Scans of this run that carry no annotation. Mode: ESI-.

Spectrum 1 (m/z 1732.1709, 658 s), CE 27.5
303.2337	100
794.5680	63
283.2641	51
1421.2954	37
1529.2252	35
499.9763	32
290.1851	29
457.4330	26
254.9832	24
235.9122	24
184.3607	23
272.9380	23
161.7221	20

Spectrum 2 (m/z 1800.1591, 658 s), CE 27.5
471.5774	100
457.6554	83
180.9732	76
144.4435	50

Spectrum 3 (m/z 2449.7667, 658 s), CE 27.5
303.2322	100
794.5691	62
1085.7006	53
1400.8181	52
279.8594	48
283.2663	43
371.1515	43
343.2830	40
235.3086	38
439.1190	37
376.7414	37

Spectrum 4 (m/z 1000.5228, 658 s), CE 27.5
91.9769	100
146.9400	76
701.7512	31
447.1214	28
102.9497	28
455.0487	26
92.0165	22

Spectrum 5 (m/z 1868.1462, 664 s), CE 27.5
816.8105	100
1326.2520	94
957.6406	85
702.7928	82
629.6843	82
436.7436	81
334.4174	65
157.5487	55
146.2462	49
137.6371	39

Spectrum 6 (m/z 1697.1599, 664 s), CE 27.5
887.5666	100
305.2485	44
888.5789	36
283.2632	30
1598.7833	25
1114.2100	22
241.0140	21
643.7287	21
419.2556	20
335.8837	15
198.1768	14
160.8584	12

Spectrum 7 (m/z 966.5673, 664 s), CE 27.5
112.9873	100
91.9739	19
339.6713	4
103.0915	3
88.1175	3

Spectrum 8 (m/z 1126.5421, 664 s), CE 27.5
112.9872	100
91.9784	56
91.9718	41
180.9734	17
206.1609	11
274.2287	9

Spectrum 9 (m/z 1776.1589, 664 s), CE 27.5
989.2582	100
1051.2877	98
1755.5566	97
967.7500	97
1471.2050	96
1045.2754	94
534.7558	88
154.2771	56
150.1297	50

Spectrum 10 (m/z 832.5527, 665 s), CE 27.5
280.2367	100
279.2332	93
281.2401	37
283.2649	36
284.2678	31
285.2708	13
772.5753	12
282.2523	8
91.9759	5
168.0443	5
308.2684	5
509.3428	4

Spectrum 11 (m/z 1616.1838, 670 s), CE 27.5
279.2334	100
770.5717	34
283.2646	33
508.3416	6

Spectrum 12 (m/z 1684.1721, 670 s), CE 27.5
279.2326	100
770.5727	45
283.2642	33
416.6581	12
329.7820	11
296.6878	11
145.8924	9
138.6450	7
136.7305	6
133.7783	5

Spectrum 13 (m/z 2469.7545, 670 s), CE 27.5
279.2328	100
770.5727	42
283.2651	37
682.0756	17
448.2804	16
202.2960	11
220.6256	10

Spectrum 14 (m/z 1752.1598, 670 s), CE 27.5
180.9741	100
618.4538	82
674.2869	81
279.2346	76
293.4111	64
286.2703	57
172.5819	55
203.4814	54
228.9375	53
247.2998	52
192.9770	51
144.1129	43

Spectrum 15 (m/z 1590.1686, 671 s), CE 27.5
279.2340	100
281.2497	97
744.5664	42
770.5794	38
700.4800	34
255.2348	33
677.0643	30
283.2621	29
403.7052	29
442.3054	28
302.0201	25
240.5280	25
125.3387	22
167.8854	21
166.1469	20
129.0127	16

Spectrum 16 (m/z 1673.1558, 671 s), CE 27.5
887.5667	100
888.5715	100
305.2492	76
404.0676	47
493.1317	46
629.6346	45
241.0116	44
167.2191	34
165.7099	30
171.1740	28

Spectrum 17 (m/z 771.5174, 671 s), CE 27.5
279.2333	100
280.2366	67
283.2645	36
284.2679	24
168.0442	5
224.0700	4

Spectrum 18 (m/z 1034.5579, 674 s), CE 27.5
112.9872	100
91.9745	71
316.2576	14
390.6738	14
204.1377	14
115.9741	13
95.0658	11

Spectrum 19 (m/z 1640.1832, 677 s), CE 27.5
279.2333	100
283.2650	71
303.2337	66
794.5779	33
770.5743	29
731.2897	26
584.0988	22
508.3392	22
453.8210	21
241.9947	15
146.6198	12
161.9623	11
144.7240	11
116.8731	10
113.9835	9

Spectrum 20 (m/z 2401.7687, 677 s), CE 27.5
279.2332	100
770.5715	51
283.2643	33
771.5803	9
280.2365	6
508.3414	5
283.2940	3

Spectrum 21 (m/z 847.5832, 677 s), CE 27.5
61.9883	100
91.9758	38
198.2352	8
177.9440	8
73.0667	8
153.1220	8
111.9170	7
94.9096	7

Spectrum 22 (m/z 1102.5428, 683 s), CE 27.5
112.9871	100
91.9749	39
180.9743	13
248.9631	9
777.4226	8
424.4680	6
304.0258	6
152.8296	6
125.0948	5

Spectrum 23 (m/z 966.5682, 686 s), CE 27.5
112.9872	100
91.9776	4

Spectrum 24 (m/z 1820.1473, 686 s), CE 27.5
1246.7655	100
1466.7002	94
1209.6125	86
699.5110	81
637.2991	72
332.5870	71
361.4387	70
180.9746	66
323.0068	55
151.9059	43
168.5847	43

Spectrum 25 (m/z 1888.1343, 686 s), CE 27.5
248.9617	100
1188.6890	77
636.6624	75
613.3111	74
180.9742	67
274.2403	63
503.7009	63
365.2419	63
189.0530	61
322.9394	60
531.7866	59
305.3214	56
199.3098	49

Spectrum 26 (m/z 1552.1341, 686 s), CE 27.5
303.2318	100
283.2647	49
1418.3817	27
1205.8585	25
694.5699	22
912.8121	22
717.0284	22
287.4939	18
239.0441	17
279.8344	17
217.8548	16
200.3630	15
240.4906	15
221.2519	14
173.7971	14
110.7869	11

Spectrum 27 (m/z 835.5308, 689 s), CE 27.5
91.9750	100
303.2333	56
304.2378	45
283.2670	32
459.5641	22
438.1664	20
130.9778	19
70.0065	16

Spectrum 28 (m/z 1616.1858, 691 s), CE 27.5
279.2328	100
770.5753	52
283.2643	50
595.4314	11
485.7812	11
233.6274	10
231.6953	9
204.0105	9
214.9839	9
172.1685	9
155.2378	8
148.7417	7

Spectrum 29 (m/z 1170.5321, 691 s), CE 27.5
112.9872	100
91.9737	39
248.9603	16
180.9746	16
183.0833	6
101.9844	5
192.2336	4

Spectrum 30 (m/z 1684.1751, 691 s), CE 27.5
843.4705	100
1502.2400	95
1507.2272	95
638.6134	93
243.5722	73
199.0260	70
271.3017	62
173.5889	62
160.6757	59

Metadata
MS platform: Thermo Q Exactive Orbitrap
Sample: run type: pooled QC; chromatography: Reversed phase; Thermo Acclaim C30 (150 x 2.1mm,3um); material: Blood (plasma)
Title: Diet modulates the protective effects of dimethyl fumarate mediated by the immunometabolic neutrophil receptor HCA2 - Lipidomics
